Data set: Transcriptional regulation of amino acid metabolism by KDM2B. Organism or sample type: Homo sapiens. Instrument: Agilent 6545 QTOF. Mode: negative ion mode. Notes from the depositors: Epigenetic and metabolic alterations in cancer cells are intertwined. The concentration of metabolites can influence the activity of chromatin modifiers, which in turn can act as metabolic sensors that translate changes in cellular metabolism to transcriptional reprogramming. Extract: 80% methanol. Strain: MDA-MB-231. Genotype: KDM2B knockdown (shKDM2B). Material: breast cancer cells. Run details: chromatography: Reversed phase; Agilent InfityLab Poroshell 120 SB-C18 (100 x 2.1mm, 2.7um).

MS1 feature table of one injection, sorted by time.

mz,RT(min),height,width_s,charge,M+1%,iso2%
1051.5282,9.46,1.3e5,3,2,95,-
186.9976,9.46,5.2e4,83,-,-,-
315.1445,9.47,7.1e4,7,1,19,-
609.2605,9.48,2.2e5,3,2,72,-
206.9881,9.48,7.2e4,92,-,-,-
234.0453,9.49,6.3e4,5,-,-,-
273.1346,9.49,4.3e4,3,-,-,-
157.0496,9.50,4.2e4,69,-,-,-
365.0248,9.51,5.2e4,37,-,-,-
297.0362,9.51,4.0e4,3,-,-,-
596.2691,9.51,3.6e4,5,2,54,-
333.0183,9.52,9.8e4,8,-,-,-
192.9886,9.53,1.1e5,142,-,-,-
231.0500,9.53,1.1e5,38,-,-,-
293.0067,9.53,6.3e4,70,-,-,-
283.0213,9.53,6.1e4,7,-,-,-
387.0783,9.54,2.2e5,4,1,17,33
247.0004,9.54,2.0e5,79,-,-,-
375.1000,9.54,1.9e5,5,1,26,31
659.2236,9.54,1.9e5,3,1,37,11
228.9899,9.54,1.3e5,98,-,-,-
615.2312,9.54,9.5e4,3,1,32,-
409.0612,9.54,5.9e4,5,1,19,-
451.0254,9.54,5.0e4,7,1,37,-
449.0808,9.54,4.7e4,3,-,-,-
413.1355,9.54,4.6e4,5,1,24,-
294.9823,9.54,3.5e4,19,-,-,-
373.0842,9.55,3.3e5,5,1,19,-
703.2110,9.55,1.7e5,3,1,44,9
273.1245,9.55,1.1e5,5,-,-,-
321.0570,9.55,6.9e4,8,-,-,-
192.0481,9.55,6.9e4,3,-,-,-
285.0163,9.55,6.3e4,6,-,-,-
435.0543,9.55,6.0e4,4,1,13,-
189.0180,9.55,5.4e4,9,-,-,-
297.1348,9.55,4.8e4,8,1,17,-
142.0497,9.55,4.5e4,8,-,-,-
405.0007,9.55,3.7e4,74,-,-,-
331.0225,9.56,5.9e4,147,-,-,-
350.0517,9.56,4.4e4,83,-,-,-
514.1581,9.57,7.3e4,6,-,-,-
587.1310,9.57,3.4e4,5,-,-,-
209.0034,9.58,1.4e5,107,-,-,-
258.1711,9.58,6.8e4,5,-,-,-
454.1117,9.59,4.5e4,5,1,30,-
255.0262,9.60,1.4e5,122,1,8,-
333.0920,9.60,1.2e5,3,1,21,-
317.0063,9.62,7.4e4,198,-,-,-
289.0118,9.62,7.3e4,85,-,-,-
350.1183,9.62,6.6e4,2,-,-,-
317.1239,9.64,3.6e4,12,-,-,-
361.1504,9.65,5.5e4,5,1,25,-
142.9895,9.65,4.1e4,6,-,-,-
189.1122,9.66,1.7e5,4,-,-,-
241.0105,9.67,2.6e5,236,-,-,-
211.0968,9.67,5.4e4,7,-,-,-
866.3567,9.67,2.1e5,6,2,90,-
190.0376,9.67,4.1e4,11,-,-,-
206.0326,9.67,3.6e4,23,-,-,-
477.2726,9.68,1.5e5,4,1,31,5
438.1344,9.68,1.2e5,5,1,21,-
532.1080,9.68,4.2e4,6,-,-,-
389.0916,9.68,3.6e4,4,1,23,-
243.1235,9.69,1.5e5,8,-,-,-
257.1396,9.71,8.0e4,11,1,16,-
356.2556,9.71,5.4e4,4,1,25,-
142.9896,9.73,4.8e4,8,-,-,-
914.4688,9.73,4.4e4,5,2,82,-
891.4645,9.74,1.2e5,5,2,72,-
511.1330,9.74,7.9e4,5,1,27,-
563.7294,9.77,4.4e4,3,2,53,-
321.0175,9.78,7.1e4,46,-,-,-
165.0374,9.78,3.8e4,81,-,-,-
408.1243,9.79,7.1e4,5,-,-,-
256.1551,9.81,8.8e4,4,-,-,-
801.8353,9.82,8.9e4,5,2,97,-
245.1392,9.82,4.5e4,5,-,-,-
255.1141,9.84,3.2e5,4,-,-,-
313.1291,9.84,4.2e4,5,1,17,-
359.1347,9.85,1.1e5,5,1,21,-
229.1078,9.85,5.5e4,11,-,-,-
403.1976,9.87,3.7e4,10,-,-,-
189.0179,9.88,4.4e4,11,-,-,-
143.0701,9.88,3.4e4,5,-,-,-
231.1233,9.90,2.4e5,5,-,-,-
145.0858,9.90,3.0e5,5,-,-,-
173.0446,9.91,8.9e4,119,-,-,-
213.1126,9.91,6.6e4,5,1,13,-
336.1927,9.93,2.0e5,4,1,18,-
267.0908,9.93,6.7e4,3,1,16,-
508.1212,9.93,3.8e4,5,1,36,-
157.0497,9.94,3.7e4,4,-,-,-
766.4052,9.94,3.6e4,6,1,29,-
371.0592,9.95,1.6e5,47,-,-,-
209.0786,9.96,1.7e5,3,1,11,-
125.0958,9.96,8.5e4,5,-,-,-
361.1505,9.96,5.5e4,5,1,20,-
257.1030,9.96,4.3e4,4,-,-,-
189.0352,9.99,4.5e4,6,-,-,-
372.0631,9.99,3.5e4,47,-,-,-
825.9203,10.00,1.3e5,4,2,83,-
379.1429,10.00,8.6e4,5,1,20,-
267.0102,10.00,3.7e4,3,-,-,-
257.1393,10.03,7.0e4,4,-,-,-
245.1389,10.03,5.5e4,5,-,-,-
237.0766,10.04,2.2e5,5,-,-,-
409.0137,10.04,3.4e4,29,-,-,-
271.1556,10.04,3.4e4,4,-,-,-
265.0325,10.05,7.7e4,163,-,-,-
343.1397,10.05,6.2e4,5,-,-,-
210.9990,10.05,5.1e4,90,-,-,-
437.0076,10.06,4.6e4,69,-,-,-
292.0492,10.06,7.5e4,400,-,-,-
334.9974,10.06,6.6e4,123,-,-,-
729.0864,10.06,6.2e4,4,1,54,-
331.0017,10.06,5.6e4,5,-,-,-
411.0078,10.08,1.8e5,5,1,20,-
724.1312,10.08,1.0e5,4,1,50,20
434.0834,10.08,9.3e4,5,-,-,-
483.0081,10.08,7.4e4,5,1,24,-
466.1649,10.08,5.9e4,4,1,25,-
379.0032,10.08,4.3e4,37,-,-,-
436.0802,10.08,3.9e4,4,-,-,-
352.0401,10.08,3.8e4,5,-,-,-
375.0296,10.08,1.6e5,6,1,22,-
752.1631,10.08,9.5e4,4,1,44,15
707.1050,10.08,7.9e4,4,1,50,-
451.0251,10.08,6.4e4,8,1,23,-
387.0559,10.08,6.2e4,4,1,23,-
391.0025,10.08,3.4e4,6,-,-,-
349.0132,10.09,9.4e4,232,-,-,-
299.0161,10.09,6.0e4,200,-,-,-
243.0056,10.09,3.9e4,34,-,-,-
267.0098,10.10,4.5e4,15,-,-,-
249.0206,10.11,2.8e5,103,-,-,-
245.0016,10.11,1.4e5,89,-,-,-
191.0335,10.11,9.5e4,4,-,-,-
285.1343,10.11,3.9e4,28,-,-,-
203.1282,10.12,8.4e4,4,-,-,-
803.8404,10.12,4.1e4,6,2,87,-
253.0102,10.13,7.7e4,89,1,10,-
301.0116,10.14,1.1e5,158,-,-,-
808.1671,10.14,1.1e5,3,1,52,26
490.0878,10.15,3.5e5,5,1,22,44
901.4378,10.15,1.4e5,4,2,96,-
319.0019,10.15,1.3e5,132,-,-,-
367.0029,10.15,9.8e4,152,-,-,-
287.0318,10.15,9.0e4,12,-,-,-
259.1184,10.15,7.8e4,5,-,-,-
376.1340,10.15,7.6e4,5,-,-,-
331.0220,10.15,5.9e4,27,-,-,-
522.1006,10.15,5.9e4,5,-,-,-
390.2395,10.15,5.6e4,5,-,-,-
293.0059,10.15,5.3e4,39,-,-,-
433.0319,10.15,3.4e4,48,-,-,-
909.2286,10.16,9.8e4,3,1,40,25
286.9961,10.16,8.2e4,12,-,-,-
538.0637,10.16,5.7e4,4,-,-,-
269.0419,10.16,5.2e4,8,-,-,-
189.0179,10.16,5.1e4,3,-,-,-
387.0101,10.16,4.0e4,3,-,-,-
508.0318,10.16,3.7e4,5,-,-,-
185.0811,10.16,3.6e4,8,-,-,-
857.8521,10.16,3.5e4,6,-,-,-
512.0692,10.16,3.4e4,6,-,-,-
279.0075,10.17,1.9e5,45,-,-,-
381.0191,10.18,1.1e5,214,-,-,-
297.0362,10.18,3.9e4,12,-,-,-
295.0208,10.19,4.7e4,25,-,-,-
281.0055,10.19,4.6e4,66,-,-,-
206.0165,10.19,4.3e4,9,-,-,-
255.0262,10.21,1.4e5,53,1,9,-
448.1543,10.21,1.2e5,4,1,29,-
479.1671,10.21,5.2e4,4,-,-,-
409.0137,10.21,4.2e4,19,-,-,-
345.0383,10.21,3.9e4,37,-,-,-
341.1149,10.21,3.5e4,4,-,-,-
880.4080,10.22,4.0e4,4,2,88,-
229.1440,10.22,3.6e4,12,-,-,-
243.1235,10.23,2.2e5,5,1,12,-
461.1666,10.23,4.8e4,6,-,-,-
281.1394,10.23,3.4e4,4,-,-,-
452.1494,10.24,5.1e4,5,1,30,-
257.1397,10.25,1.7e5,9,1,18,-
299.1502,10.25,3.8e4,27,-,-,-
331.0024,10.28,5.4e4,5,-,-,-
245.1028,10.28,4.2e4,9,-,-,-
448.1544,10.32,1.3e5,4,1,18,-
268.9854,10.35,9.9e4,37,-,-,-
281.0450,10.35,4.0e4,8,-,-,-
321.0176,10.39,1.0e5,57,-,-,-
267.0907,10.40,3.0e5,5,1,10,-
249.0316,10.40,2.8e5,3,1,14,-
229.1078,10.40,6.7e4,5,-,-,-
1172.5965,10.40,4.8e4,4,2,118,-
331.0019,10.42,5.7e4,4,-,-,-
206.0327,10.42,3.4e4,11,-,-,-
476.0931,10.44,3.5e4,5,-,-,-
1028.9433,10.45,3.9e4,4,2,91,-
245.1029,10.46,2.3e5,5,1,14,-
452.0965,10.46,5.0e4,9,-,-,-
419.0165,10.46,3.7e4,71,-,-,-
769.4231,10.47,2.1e5,4,2,80,-
787.4126,10.47,6.7e4,4,2,93,-
281.0451,10.47,4.0e4,6,-,-,-
361.1505,10.47,3.5e4,5,-,-,-
199.0970,10.48,4.4e4,13,-,-,-
201.1126,10.49,1.1e5,6,-,-,-
297.0168,10.49,4.2e4,22,-,-,-
345.0378,10.50,3.8e4,7,-,-,-
375.1657,10.53,2.1e5,5,1,21,-
379.0033,10.54,4.2e4,9,-,-,-
189.0352,10.60,5.0e4,22,-,-,-
379.0032,10.61,4.9e4,4,-,-,-
157.0147,10.61,4.7e4,53,-,-,-
287.0321,10.61,1.1e5,40,-,-,-
288.9915,10.61,6.5e4,5,-,-,-
192.0337,10.61,4.6e4,78,-,-,-
207.0039,10.61,4.6e4,19,-,-,-
273.0169,10.62,2.6e5,227,-,-,-
271.0010,10.62,1.1e5,89,-,-,-
258.1714,10.62,1.0e5,5,-,-,-
429.0195,10.62,3.4e4,14,1,19,-
257.1397,10.65,1.3e5,14,-,-,-
247.0002,10.65,9.4e4,7,-,-,-
677.3449,10.65,4.2e4,5,2,93,-
154.9916,10.65,4.0e4,106,-,-,-
329.1602,10.65,4.0e4,35,1,16,-
511.1331,10.67,8.4e4,4,1,27,-
680.3168,10.67,4.0e4,6,2,89,-
229.1440,10.68,1.7e5,6,-,-,-
363.0290,10.68,6.6e4,161,-,-,-
281.0058,10.69,5.1e4,13,-,-,-
407.0351,10.70,3.6e4,44,-,-,-
337.0289,10.70,2.2e5,199,-,-,-
353.0241,10.72,7.7e4,34,1,19,-
475.1830,10.73,1.2e5,4,1,22,-
365.0239,10.73,9.5e4,54,-,-,-
315.0272,10.73,7.8e4,130,-,-,-
447.0280,10.73,4.0e4,8,-,-,-
207.0292,10.74,3.8e4,6,-,-,-
735.8662,10.78,7.9e4,4,2,68,-
476.0934,10.78,3.7e4,4,-,-,-
490.0878,10.78,3.6e4,4,-,-,-
317.0070,10.79,6.2e4,6,-,-,-
377.0248,10.79,4.1e4,6,-,-,-
215.0415,10.80,3.4e4,10,-,-,-
360.2391,10.81,5.5e4,5,1,21,-
255.0698,10.82,1.7e5,5,1,14,-
289.0097,10.83,6.0e4,18,-,-,-
409.0139,10.83,3.9e4,11,-,-,-
333.0184,10.84,1.3e5,59,1,14,-
716.3620,10.84,4.4e4,5,1,30,-
300.9916,10.86,9.6e4,15,-,-,-
862.4754,10.86,3.5e4,4,2,84,-
723.4291,10.87,1.2e5,4,1,42,14
229.0535,10.88,1.8e5,6,-,-,-
281.0451,10.88,4.7e4,8,-,-,-
285.0164,10.89,6.8e4,77,-,-,-
298.9960,10.89,6.0e4,22,-,-,-
821.4193,10.89,4.9e4,4,1,48,-
310.0018,10.89,3.7e4,96,-,-,-
447.0115,10.89,3.5e4,58,-,-,-
238.9943,10.90,1.9e5,33,-,-,-
259.1551,10.90,6.3e4,5,-,-,-
375.1655,10.90,4.0e4,8,-,-,-
409.0503,10.90,3.9e4,19,-,-,-
355.0202,10.91,3.4e5,177,-,-,-
339.0081,10.91,1.6e5,134,-,-,-
365.0237,10.92,1.0e5,9,1,12,-
552.0913,10.92,3.6e4,4,-,-,-
254.0306,10.94,1.8e5,5,-,-,-
376.1342,10.94,1.7e5,5,-,-,-
512.0693,10.94,8.1e4,5,-,-,-
508.0324,10.94,7.2e4,5,-,-,-
522.1016,10.94,5.7e4,5,-,-,-
544.0807,10.94,4.4e4,5,-,-,-
480.1088,10.94,3.8e4,5,-,-,-
215.0415,10.94,3.6e4,14,-,-,-
909.2285,10.94,2.3e5,3,1,55,36
490.0879,10.94,2.3e5,5,1,20,41
192.0480,10.94,1.7e5,5,-,-,-
222.9994,10.94,1.1e5,55,-,-,-
538.0636,10.94,7.6e4,5,-,-,-
447.0276,10.94,5.5e4,10,-,-,-
246.9811,10.96,1.6e5,33,-,-,-
353.0039,10.96,1.0e5,8,1,10,-
292.9866,10.96,7.9e4,25,-,-,-
384.9939,10.96,7.6e4,75,-,-,-
347.0334,10.96,7.3e4,115,-,-,-
202.0185,10.96,6.6e4,36,-,-,-
410.1221,10.96,3.6e4,5,-,-,-
323.0139,10.97,3.3e5,206,-,-,-
526.1662,10.97,2.2e5,6,1,32,-
423.1244,10.97,2.1e5,4,1,19,-
310.9971,10.97,1.0e5,46,-,-,-
224.0710,10.97,4.5e4,4,-,-,-
206.0165,10.97,4.5e4,48,-,-,-
356.0237,10.97,4.2e4,135,-,-,-
399.0092,10.98,1.2e5,145,1,15,-
461.0069,10.98,3.7e4,4,-,-,-
255.0262,10.99,1.2e5,66,-,-,-
242.9854,10.99,7.2e4,21,-,-,-
768.8555,11.01,5.0e4,4,2,79,-
259.1185,11.03,4.3e4,5,-,-,-
351.0088,11.05,1.8e5,175,-,-,-
250.9944,11.05,8.8e4,70,-,-,-
461.0266,11.05,3.7e4,5,-,-,-
363.0281,11.07,6.7e4,13,-,-,-
343.0213,11.07,5.7e4,29,-,-,-
281.0453,11.07,5.1e4,4,-,-,-
224.9943,11.08,9.4e4,89,-,-,-
288.9916,11.08,9.1e4,15,-,-,-
357.1015,11.08,8.5e4,5,-,-,-
245.1396,11.09,2.2e5,5,-,-,-
423.1242,11.09,1.1e5,4,1,26,-
287.1402,11.09,8.4e4,5,1,16,-
171.1019,11.09,4.6e4,7,-,-,-
228.9896,11.11,5.9e4,21,-,-,-
144.9908,11.12,1.3e5,339,-,-,-
259.1550,11.12,7.0e4,6,1,14,-
243.1599,11.12,6.0e4,7,-,-,-
227.1283,11.14,9.3e4,5,1,13,-
301.0122,11.15,8.4e4,10,-,-,-
418.9961,11.15,5.1e4,23,-,-,-
317.0229,11.17,6.8e4,7,-,-,-
293.0040,11.17,5.1e4,39,-,-,-
303.0077,11.18,1.2e5,89,-,-,-
273.1346,11.18,1.1e5,5,-,-,-
202.0185,11.18,6.1e4,6,-,-,-
267.0062,11.20,5.7e4,44,-,-,-
185.0811,11.20,4.7e4,3,-,-,-
407.0354,11.20,3.9e4,23,-,-,-
294.9823,11.21,2.8e5,21,1,7,-
236.0412,11.21,8.8e4,62,-,-,-
345.0175,11.21,5.6e4,56,-,-,-
363.0285,11.22,6.0e4,3,-,-,-
207.0040,11.22,5.8e4,8,-,-,-
258.1710,11.23,1.3e5,5,-,-,-
346.0566,11.24,3.9e4,91,-,-,-
194.9877,11.25,1.0e5,269,-,-,-
236.0955,11.26,1.5e5,5,-,-,-
461.0258,11.26,4.1e4,13,-,-,-
461.1921,11.26,3.9e4,14,1,34,-
697.8722,11.26,3.6e4,5,2,82,-
267.0772,11.27,2.1e5,5,1,20,-
303.0547,11.27,1.6e5,5,-,-,-
214.9929,11.27,3.5e4,23,-,-,-
120.0440,11.28,1.2e5,5,-,-,-
186.9977,11.28,5.9e4,12,-,-,-
257.0023,11.28,5.0e4,64,-,-,-
197.0025,11.28,4.7e4,63,-,-,-
365.0235,11.29,1.1e5,9,-,-,-
268.9855,11.29,7.9e4,39,-,-,-
317.0231,11.29,6.4e4,3,-,-,-
253.0102,11.31,6.5e4,23,-,-,-
364.1884,11.32,1.3e5,5,-,-,-
713.4022,11.33,1.8e5,4,1,33,34
173.0270,11.33,9.3e4,3,-,-,-
318.1818,11.33,6.8e4,4,1,18,-
395.0343,11.33,6.5e4,129,-,-,-
206.0165,11.34,4.3e4,7,-,-,-
375.0279,11.34,3.8e4,4,-,-,-
427.0413,11.35,7.0e4,108,-,-,-
487.0053,11.35,3.5e4,42,-,-,-
257.1398,11.36,3.0e5,4,1,14,-
311.0134,11.37,7.2e4,29,-,-,-
271.1555,11.38,5.7e4,17,-,-,-
287.1402,11.39,6.5e4,2,-,-,-
298.9962,11.39,5.9e4,20,-,-,-
259.1184,11.39,4.8e4,7,-,-,-
409.0310,11.39,4.3e4,6,-,-,-
229.0089,11.41,7.4e4,10,-,-,-
389.1816,11.41,7.3e4,6,1,18,-
187.0965,11.42,6.8e4,8,-,-,-
287.1979,11.42,5.1e4,2,-,-,-
376.9862,11.43,6.2e4,6,-,-,-
185.1176,11.44,7.9e4,6,-,-,-
207.0461,11.44,3.8e4,6,-,-,-
215.1283,11.45,6.0e4,2,-,-,-
407.1743,11.45,3.4e4,5,-,-,-
221.1289,11.46,2.5e5,5,1,10,-
178.1226,11.46,6.0e4,5,-,-,-
267.1352,11.46,5.4e4,5,1,14,-
487.0052,11.46,3.9e4,9,-,-,-
223.0968,11.48,2.5e5,4,1,12,-
319.0382,11.48,1.4e5,49,-,-,-
379.0395,11.48,7.1e4,80,-,-,-
315.1813,11.49,4.3e4,16,1,19,-
302.0307,11.49,3.4e4,8,-,-,-
497.0086,11.50,3.4e4,55,-,-,-
173.0270,11.51,9.1e4,7,-,-,-
273.1346,11.51,7.0e4,5,-,-,-
228.9895,11.51,5.0e4,10,-,-,-
259.1550,11.51,4.2e4,6,-,-,-
409.0506,11.51,3.7e4,2,-,-,-
441.0200,11.52,5.0e4,66,-,-,-
459.0476,11.52,4.9e4,44,-,-,-
342.0072,11.52,4.1e4,76,-,-,-
381.1676,11.53,1.2e5,6,1,17,13
